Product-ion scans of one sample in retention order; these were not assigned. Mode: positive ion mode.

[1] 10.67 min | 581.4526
strong (>30%): 323.1875 579.4384 581.4519
medium (5-30%): 324.1897 325.2046 327.2202
weak (<5%): 107.0552 123.0113 145.0758 326.2044 327.1812 328.2258 329.1957 343.2125 565.4598 578.5877 579.3062 579.5906

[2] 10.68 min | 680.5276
strong (>30%): 424.2812 426.2921 616.5255 680.5270
medium (5-30%): 360.2773 399.2455 425.2806 427.2967 617.5319 677.5347
weak (<5%): 361.2797 362.2963 378.2920 409.2692 423.2999 545.4856 611.4852 613.4720 615.5072 618.5347 677.4509 678.5253

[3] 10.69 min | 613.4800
strong (>30%): 613.4796
medium (5-30%): 357.2311 358.2346 611.4642
weak (<5%): 355.2163 359.2375 610.4875

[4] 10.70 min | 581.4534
strong (>30%): 579.4385 581.4520
medium (5-30%): 323.1877 325.2033
weak (<5%): 324.1921 326.2078 327.1819 327.2197 578.5941

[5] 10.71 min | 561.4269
strong (>30%): 561.4261
medium (5-30%): 307.1923 558.4553 559.3874 559.4608 559.5165
weak (<5%): 93.0369 95.0159 107.0555 119.0572 121.0728 133.0740 135.0907 145.0771 149.0703 209.0575 285.2068 308.1979 310.2986 325.1987 557.4442 558.5151

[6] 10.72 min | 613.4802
strong (>30%): 613.4796
medium (5-30%): 357.2314 358.2343 611.4650
weak (<5%): 355.2150 356.2192 359.2420 610.4843

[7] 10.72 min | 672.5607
strong (>30%): 352.3118 416.3130
medium (5-30%): 108.0174 334.3009 353.3151 398.3021 417.3165
weak (<5%): 90.0043 354.3185 418.3168

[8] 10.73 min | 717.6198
strong (>30%): 352.3116 416.3127
medium (5-30%): 90.0037 108.0180 334.3030 353.3151 398.3033 417.3165 418.3145
weak (<5%): 349.1909 354.3191

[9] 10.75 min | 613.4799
strong (>30%): 613.4796
medium (5-30%): 357.2315 358.2347 611.4683
weak (<5%): 325.1997 354.2702 355.2164 356.2160 359.2397 610.4722

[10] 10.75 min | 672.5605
strong (>30%): 352.3115
medium (5-30%): 108.0178 334.3012 353.3142 416.3122 417.3143 422.2994 669.5125
weak (<5%): 90.0055 354.3159 398.2999 612.5334 670.5258

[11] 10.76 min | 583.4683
strong (>30%): 581.4527 583.4679
medium (5-30%): 327.2185 580.4400
weak (<5%): 266.2715 308.2830 325.2036 326.2080 328.2227

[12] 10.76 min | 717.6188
strong (>30%): 352.3113 416.3112
medium (5-30%): 108.0177 349.1896 350.1941 353.3144 398.3027 417.3160 418.3140 579.4385 656.5626 715.5531
weak (<5%): 334.3023 354.3199 369.3433 672.5564 714.5468

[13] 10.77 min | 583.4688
strong (>30%): 583.4683
medium (5-30%): 327.2190 580.4402 581.4523
weak (<5%): 266.2707 267.2748 284.2825 308.2837 325.2040 326.2048 326.2956 328.2233 546.5258 564.5361 580.6367 581.2830

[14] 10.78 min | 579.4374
strong (>30%): 327.2195 579.4371
medium (5-30%): 266.2715 308.2845 323.1873 325.2021 326.2969 546.5243 564.5372 577.4548
weak (<5%): 149.1102 267.2741 280.2480 282.2668 284.2804 324.1910 326.2082 328.2197 565.5371 576.4476 576.4886 577.4134

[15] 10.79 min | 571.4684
strong (>30%): 571.4679
medium (5-30%): 315.2183 569.4542
weak (<5%): 95.0549 137.0295 138.0116 139.0128 139.0475 149.0692 165.0685 166.0733 189.1073 267.1070 284.2812 286.2214 294.2623 312.2799 315.1855 316.2186 317.1981 317.2348 568.4447

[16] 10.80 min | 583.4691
strong (>30%): 327.2189 583.4681
medium (5-30%): 266.2710 282.2657 284.2817 308.2829 326.2950 328.2225 546.5212 564.5347 565.5320 566.5493 580.4399 581.4523
weak (<5%): 95.0531 264.2543 267.2740 280.2514 300.2766 309.2866 325.2040 547.5243

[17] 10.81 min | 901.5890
strong (>30%): 591.2598 592.2626 623.2855 625.2668 901.5889
medium (5-30%): 531.2366 537.2472 538.2571 559.2354 563.2640 565.2437 566.2458 593.2679 607.2532 622.2800 624.2888 626.2686 869.5620 870.5645 885.5583
weak (<5%): 564.2686 886.5612

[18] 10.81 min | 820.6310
strong (>30%): 820.6317
weak (<5%): 146.9564 184.0523 539.2626 635.5279 759.5317 760.5419 817.5662 818.6074

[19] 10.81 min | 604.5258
strong (>30%): 348.2769 601.4820 601.5529 604.5251
medium (5-30%): 119.0579 323.1832 345.2315 347.2473 349.2710 543.4655 545.4835 602.4813 602.5583
weak (<5%): 135.0923 147.0912 173.1119 179.1208 331.2503 345.2715 346.2342 347.2108 350.2618

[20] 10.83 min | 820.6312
strong (>30%): 820.6310
weak (<5%): 184.0521 538.2538 539.2631 759.5273 760.5376 763.5215 817.5734 817.6523 818.6021

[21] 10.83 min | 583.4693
strong (>30%): 327.2189 583.4687
medium (5-30%): 264.2538 266.2701 282.2660 284.2827 300.2783 308.2831 318.2893 328.2238 564.5343 566.5471 567.5534 581.4518
weak (<5%): 265.2409 267.2730 283.2697 309.2871 325.2032 326.2945 546.5225 580.4393

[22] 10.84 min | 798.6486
strong (>30%): 184.0518 276.2558
medium (5-30%): 104.0763 132.0746 185.0547 259.2255 277.2574 342.3272 600.5696 618.5865 796.5794
weak (<5%): 438.3892 601.5734 602.5837 619.5839 780.6351

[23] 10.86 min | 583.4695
strong (>30%): 327.2191 583.4690
medium (5-30%): 264.2550 282.2657 300.2784 325.2038 328.2227 581.4536
weak (<5%): 266.2711 284.2809 308.2846 326.2099 329.2280 566.5453 580.4410 581.2960

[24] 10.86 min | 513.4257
strong (>30%): 513.4262
medium (5-30%): 123.0123 256.2477 283.2495 284.2591 511.2458 511.2847
weak (<5%): 109.0385 117.9333 181.0621 257.2520 265.0863 267.1081 295.1375 307.1363 311.2846 323.1346 325.1494 435.2338 510.2474 511.2097 511.3531

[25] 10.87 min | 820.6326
strong (>30%): 820.6312
medium (5-30%): 759.5369 760.5352 817.5869 818.6008
weak (<5%): 146.9559 165.0641 184.0528 224.1866 351.1657 525.4377 538.2606 539.2639 587.5437 613.5574 614.5640 635.5400 753.5540 755.5981 761.5414 763.5212 764.5179

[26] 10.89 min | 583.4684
strong (>30%): 327.2197 581.4520 583.4688
medium (5-30%): 282.2665 325.2053 328.2233 580.6440
weak (<5%): 123.0150 135.0898 179.0475 199.1255 223.0747 266.2758 269.2104 295.1421 300.2766 303.2149 326.2096 329.1978 329.2353 580.4420 581.2902

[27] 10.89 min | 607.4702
strong (>30%): 348.2785 604.5238 605.4500 605.5184 607.4698
medium (5-30%): 209.0577 223.0725 237.0931 279.1075 323.1885 325.2054 340.3146 349.2741 350.2141 352.2569 353.2012 353.2349 355.2149 545.4909 605.3770
weak (<5%): 119.0538 324.1953

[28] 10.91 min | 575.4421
strong (>30%): 575.4422
medium (5-30%): 307.1921
weak (<5%): 93.0377 95.0169 95.0543 133.0721 149.0715 157.0783 159.0938 171.0941 187.1290 196.0729 197.0583 285.2111 308.1929 317.2024 321.2069 572.4691 572.5474 573.3359 573.4516 573.5544

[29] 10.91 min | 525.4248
strong (>30%): 525.4249
medium (5-30%): 269.1722 269.2150 522.5943 523.2870 523.5971
weak (<5%): 95.0525 123.0128 123.0905 135.0895 147.0916 171.0951 173.1122 185.1107 213.1441 235.1144 268.2803 270.2127 296.3169 351.1696 463.2664 523.4081

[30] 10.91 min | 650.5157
strong (>30%): 586.5165 650.5159
medium (5-30%): 330.2659 394.2679 395.2715 587.5202
weak (<5%): 331.2688 332.2827 348.2791 396.2682 588.5211 647.4316 647.5594 648.5361

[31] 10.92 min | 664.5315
strong (>30%): 408.2839 600.5316 664.5311
medium (5-30%): 344.2841 409.2869 601.5337
weak (<5%): 123.0367 136.0498 206.1310 345.2857 346.2952 410.2843 411.2555 602.5399 662.5308

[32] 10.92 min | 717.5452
strong (>30%): 349.1884 717.5441
medium (5-30%): 237.0670 350.1930 369.3442 715.5649
weak (<5%): 428.3700 714.5224 715.0199

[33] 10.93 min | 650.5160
strong (>30%): 586.5165 650.5161
medium (5-30%): 330.2667 394.2680 395.2720 587.5198
weak (<5%): 137.0548 331.2703 332.2813 333.2850 348.2774 396.2665 588.5261 635.4974

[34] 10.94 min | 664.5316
strong (>30%): 408.2845 664.5316
medium (5-30%): 344.2834 409.2886 600.5327 601.5351
weak (<5%): 136.0464 206.1326 345.2841 346.2970 410.2827 422.2983 602.5425 649.5133 661.4756 661.5372 662.5206

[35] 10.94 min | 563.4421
strong (>30%): 563.4407
medium (5-30%): 307.1929
weak (<5%): 93.0365 107.0547 119.0573 121.0734 145.0752 147.0911 161.1096 171.0956 183.0993 189.1454 262.2367 267.2561 304.2202 308.1959 309.1985 560.4728 560.5226 561.3606 561.3912 561.4450

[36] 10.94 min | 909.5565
strong (>30%): 631.2518 632.2557 909.5538
medium (5-30%): 537.2229 538.2241 555.2358 556.2391 581.2148 582.2139 587.2640 588.2635 613.2421 614.2448 633.2584
weak (<5%): 511.2471 539.2374 557.2441

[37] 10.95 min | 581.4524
strong (>30%): 325.2038 581.4531
medium (5-30%): 326.2072 327.2153 579.4380
weak (<5%): 196.0771

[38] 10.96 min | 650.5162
strong (>30%): 586.5165 650.5161
medium (5-30%): 330.2669 394.2684 395.2697 587.5200
weak (<5%): 137.0543 331.2688 332.2813 333.2880 348.2805 396.2682 588.5205

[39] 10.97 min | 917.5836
strong (>30%): 579.2606 639.2820 885.5562 886.5602 917.5834
medium (5-30%): 503.2387 521.2538 552.2709 565.2438 580.2656 581.2667 606.2471 607.2535 608.2593 640.2852 641.2856 799.5543 800.5549 858.5685 887.5616
weak (<5%): 553.2715 566.2488

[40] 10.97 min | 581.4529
strong (>30%): 325.2036 581.4551
medium (5-30%): 326.2061 327.2166 579.4393
weak (<5%): 323.1871 578.5873

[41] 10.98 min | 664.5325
strong (>30%): 664.5322
medium (5-30%): 344.2834 408.2845 422.3019 439.1954 495.2607 496.2695 551.3280 600.5303 601.5342 602.5095 607.3889 661.4889 662.5195
weak (<5%): 150.0655 279.1045 311.2867 358.2947 409.2815 410.2678 423.3095 552.3238

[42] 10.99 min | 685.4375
strong (>30%): 685.4373

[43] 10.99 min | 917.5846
strong (>30%): 579.2601 639.2815 640.2844 885.5588 917.5845
medium (5-30%): 503.2418 521.2509 552.2729 565.2460 566.2515 580.2636 581.2702 606.2484 607.2569 608.2576 641.2891 799.5530 886.5605 887.5630
weak (<5%): 553.2741 800.5582 858.5699

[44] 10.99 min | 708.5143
strong (>30%): 495.2627 551.3268 552.3316 607.3911 608.3947 663.4546 664.4594
medium (5-30%): 439.1981 496.2672 553.3312 609.3974 665.4625
weak (<5%): 440.1992 497.2716 708.5126

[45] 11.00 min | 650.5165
strong (>30%): 586.5164 650.5153
medium (5-30%): 330.2663 394.2689 395.2672 587.5192
weak (<5%): 135.0894 137.0572 331.2717 332.2833 396.2638 502.4200 563.4446 564.4332 581.4531 588.5223 591.4793 635.4890 647.4308 647.5183 647.5590 648.5630

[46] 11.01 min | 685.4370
strong (>30%): 685.4369

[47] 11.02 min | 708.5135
strong (>30%): 495.2632 551.3265 552.3297 607.3903 608.3934 663.4539 664.4573
medium (5-30%): 439.1988 496.2654 553.3312 609.3966 665.4604
weak (<5%): 440.2017 497.2701

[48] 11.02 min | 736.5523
strong (>30%): 736.5540
medium (5-30%): 416.3084 480.3076 481.3123 672.5543 673.5596
weak (<5%): 74.0605 194.0622 358.3006 374.2971 417.3101 418.3230 482.3075 614.5466 615.5514 630.5452 631.5446 674.5624

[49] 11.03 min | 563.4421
strong (>30%): 563.4420
medium (5-30%): 307.1905 308.1945 560.5215
weak (<5%): 93.0371 105.0386 107.0548 109.0709 119.0562 121.0714 133.0742 145.0768 147.0921 160.0978 171.0939 175.1281 199.1256 309.2029 310.2971 560.4666 561.3888 561.4460

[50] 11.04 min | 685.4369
strong (>30%): 685.4367

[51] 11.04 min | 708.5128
strong (>30%): 495.2625 551.3264 552.3292 607.3904 608.3940 663.4535 664.4575
medium (5-30%): 439.1968 496.2662 553.3337 609.3989 665.4597
weak (<5%): 440.2019 497.2700

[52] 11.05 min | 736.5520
strong (>30%): 736.5536
medium (5-30%): 416.3078 480.3079 481.3094 672.5547 673.5579
weak (<5%): 74.0598 358.2996 417.3129 418.3205 482.3081 614.5522 615.5560 630.5446 669.5453 674.5652 721.5331

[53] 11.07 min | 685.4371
strong (>30%): 685.4368
weak (<5%): 431.2510

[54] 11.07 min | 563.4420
strong (>30%): 563.4415
medium (5-30%): 307.1911
weak (<5%): 93.0370 95.0166 105.0398 107.0559 119.0570 131.0579 133.0744 135.0898 149.0715 159.0917 161.0731 161.1110 163.0879 285.2104 308.1955 309.2051 325.2022 560.5183 561.4497 561.5230

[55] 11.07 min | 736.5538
strong (>30%): 480.3073 736.5545
medium (5-30%): 416.3071 417.3109 481.3109 672.5559 673.5558
weak (<5%): 74.0605 358.3013 418.3232 454.2921 482.3101 614.5476 615.5516 630.5475 669.5441 674.5616 721.5288 733.5566 734.5860

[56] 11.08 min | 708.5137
strong (>30%): 495.2633 551.3276 552.3289 607.3919 608.3937 663.4536 664.4578
medium (5-30%): 439.1984 496.2675 553.3331 609.3981 639.4946 665.4620
weak (<5%): 440.2057 497.2691 640.5071 705.5746

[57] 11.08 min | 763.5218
strong (>30%): 101.0394
medium (5-30%): 95.0544 97.0448 102.0440 102.0969 184.0537 334.3006 377.2248 378.2223 394.3250 395.3263 416.3089 458.3215 459.3239 460.3228 639.4855 707.4949 760.5244 760.5986 761.5243 761.5968 763.5260

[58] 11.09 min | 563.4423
strong (>30%): 563.4418
medium (5-30%): 307.1918
weak (<5%): 93.0375 95.0167 95.0531 107.0548 119.0565 121.0732 131.0583 133.0743 135.0906 145.0758 149.0712 159.0930 161.0723 163.0877 173.1105 279.2159 285.2081 308.1951 560.5203 561.5228

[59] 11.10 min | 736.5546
strong (>30%): 480.3099 736.5538
medium (5-30%): 416.3083 417.3104 481.3126 672.5579 673.5578
weak (<5%): 74.0613 181.0641 335.1763 358.3016 361.2643 454.2867 479.3433 482.3084 614.5496 615.5500 630.5414 669.5431 674.5637 733.5882 734.5864

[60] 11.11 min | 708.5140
strong (>30%): 495.2634 551.3281 552.3300 607.3912 608.3912 663.4554 664.4548
medium (5-30%): 439.1990 440.2003 496.2660 553.3288 609.3982 639.4965 665.4592
weak (<5%): 497.2731 644.5679 706.5566

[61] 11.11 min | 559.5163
strong (>30%): 307.1916 559.5158
medium (5-30%): 95.0166 149.0716
weak (<5%): 93.0364 107.0550 109.0347 119.0573 121.0729 131.0583 133.0747 135.0917 145.0762 147.0917 157.0772 159.0922 161.0733 173.1109 175.0881 285.2075 308.1932 325.2021

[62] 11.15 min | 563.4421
strong (>30%): 563.4417
medium (5-30%): 307.1917 560.5188
weak (<5%): 93.0364 95.0163 105.0391 107.0550 109.0723 119.0570 121.0725 131.0586 133.0746 145.0752 147.0923 149.0715 159.0931 161.0733 161.1089 163.0890 197.1120 308.1949 561.5226

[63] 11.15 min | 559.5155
strong (>30%): 559.5157
weak (<5%): 95.0167 107.0549 121.0723 133.0742 149.0715 163.0897 307.1902

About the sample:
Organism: Sarcophyton glaucum
Instrument: maXis
Strain: S. glaucum clade F
Method: C18 reverse phase, ESI positive, maXis
Setting: Short Drop-Off
Material: soft coral crude extract
Extract: dichloromethane-methanol (1:1)
Latitude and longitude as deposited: 7.27 N, 134.53 E
Project: Sarcophyton coral samples from Palau
Tags: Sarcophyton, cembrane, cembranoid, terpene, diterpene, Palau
